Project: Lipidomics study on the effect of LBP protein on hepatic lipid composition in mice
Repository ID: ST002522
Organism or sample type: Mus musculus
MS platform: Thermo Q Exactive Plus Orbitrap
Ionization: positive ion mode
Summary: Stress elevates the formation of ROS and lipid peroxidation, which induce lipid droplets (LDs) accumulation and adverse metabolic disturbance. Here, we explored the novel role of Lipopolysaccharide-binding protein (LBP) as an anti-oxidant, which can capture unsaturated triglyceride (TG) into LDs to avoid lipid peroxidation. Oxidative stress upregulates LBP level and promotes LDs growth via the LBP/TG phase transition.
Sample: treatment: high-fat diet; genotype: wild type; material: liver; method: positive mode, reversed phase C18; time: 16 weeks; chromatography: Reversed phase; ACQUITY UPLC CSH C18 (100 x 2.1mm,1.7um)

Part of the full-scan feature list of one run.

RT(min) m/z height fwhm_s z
11.55 683.4871 3.2e5 5 1
11.55 593.5171 2.1e5 5 -
11.55 730.5773 1.7e5 5 -
11.55 372.8835 1.0e5 62 -
11.55 626.2385 7.5e4 44 -
11.55 434.8545 7.3e4 59 -
11.55 492.8866 6.2e4 59 -
11.57 778.5782 2.2e5 7 1
11.57 625.2409 1.1e5 44 -
11.57 841.6534 9.8e4 19 -
11.57 489.4006 7.7e4 10 -
11.57 464.3760 6.7e4 43 -
11.57 275.2788 5.9e4 43 -
11.57 358.2603 5.8e4 33 -
11.57 265.1447 5.8e4 62 -
11.57 397.2969 5.4e4 68 -
11.57 453.3599 5.2e4 12 -
11.57 297.1710 4.8e4 59 -
11.57 906.2630 4.6e4 9 -
11.57 256.2364 4.6e4 19 -
11.60 337.2750 5.6e5 10 1
11.60 836.6179 4.2e5 7 1
11.60 1234.0252 1.7e5 5 1
11.60 720.5576 1.1e5 7 -
11.60 233.2275 7.4e4 285 -
11.60 314.2424 6.7e4 55 -
11.60 464.1469 5.4e4 59 -
11.60 273.1700 5.0e4 57 -
11.60 806.5730 4.7e4 18 -
11.62 601.5225 6.7e5 7 1
11.62 339.2908 5.5e5 8 1
11.62 619.5332 4.4e5 7 1
11.62 709.5012 3.8e5 7 1
11.62 588.5355 2.5e5 5 -
11.62 566.5530 1.9e5 5 -
11.62 703.4853 1.2e5 5 -
11.62 600.5240 8.1e4 39 -
11.62 315.2545 7.4e4 198 -
11.62 267.9630 5.8e4 64 -
11.62 418.8819 5.5e4 63 -
11.62 242.9267 5.4e4 61 -
11.62 393.2995 5.3e4 19 -
11.62 323.2594 5.1e4 11 -
11.62 439.3825 4.7e4 26 -
11.62 241.1080 4.6e4 21 -
11.64 663.5709 3.8e5 7 -
11.64 678.5825 1.3e5 5 -
11.64 766.5843 6.8e4 39 -
11.64 467.3757 6.0e4 48 -
11.64 488.3612 5.2e4 19 -
11.64 246.2441 4.7e4 26 -
11.67 563.4469 5.7e4 8 -
11.67 571.4640 5.6e4 18 -
11.67 305.1586 4.8e4 14 -
11.69 768.5558 8.6e5 7 1
11.69 790.5372 3.9e5 7 1
11.69 717.5466 1.0e5 11 -
11.69 536.6156 6.6e4 6 -
11.69 666.5194 6.5e4 7 -
11.69 369.3532 5.8e4 7 -
11.69 235.1340 4.6e4 16 -
11.71 1147.3341 4.6e5 7 1
11.71 1146.3335 3.9e5 7 -
11.71 1174.3463 2.2e5 6 1
11.71 1173.3434 1.7e5 6 -
11.73 796.5897 7.4e5 6 1
11.73 818.5711 2.0e5 6 1
11.73 840.5527 7.7e4 6 -
11.76 691.5317 5.3e5 7 1
11.76 686.5764 4.4e5 5 1
11.76 707.5049 2.0e5 7 -
11.78 778.6215 1.4e5 7 -
11.78 756.6387 9.1e4 5 -
11.80 761.6571 6.7e4 5 -
11.83 1484.9285 8.6e5 7 1
11.83 775.9413 7.2e5 7 2
11.83 1506.9101 6.9e5 7 1
11.83 1501.9553 2.9e5 7 1
11.83 761.9419 1.6e5 6 2
11.83 772.9330 9.6e4 6 2
11.83 769.9285 8.6e4 7 2
11.83 835.2869 7.0e4 6 -
11.85 844.4341 7.2e4 6 -
11.87 799.6737 7.3e5 7 1
11.87 840.6524 2.3e5 7 1
11.87 683.5056 2.0e5 7 -
11.87 831.6996 1.4e5 6 1
11.87 821.6553 1.3e5 8 1
11.90 667.5316 7.1e5 7 1
11.90 662.5763 4.9e5 7 1
11.90 690.6082 8.1e4 6 -
11.90 780.6378 5.2e4 21 -
11.92 802.6370 2.3e5 8 1
11.92 805.6837 2.0e5 7 1
11.92 603.4998 1.6e5 6 -
11.92 489.4005 4.8e4 17 -
11.94 795.6398 4.7e5 7 1
11.94 772.5894 2.5e5 7 1
11.94 802.5768 1.5e5 6 -
11.94 804.5939 1.1e5 6 -
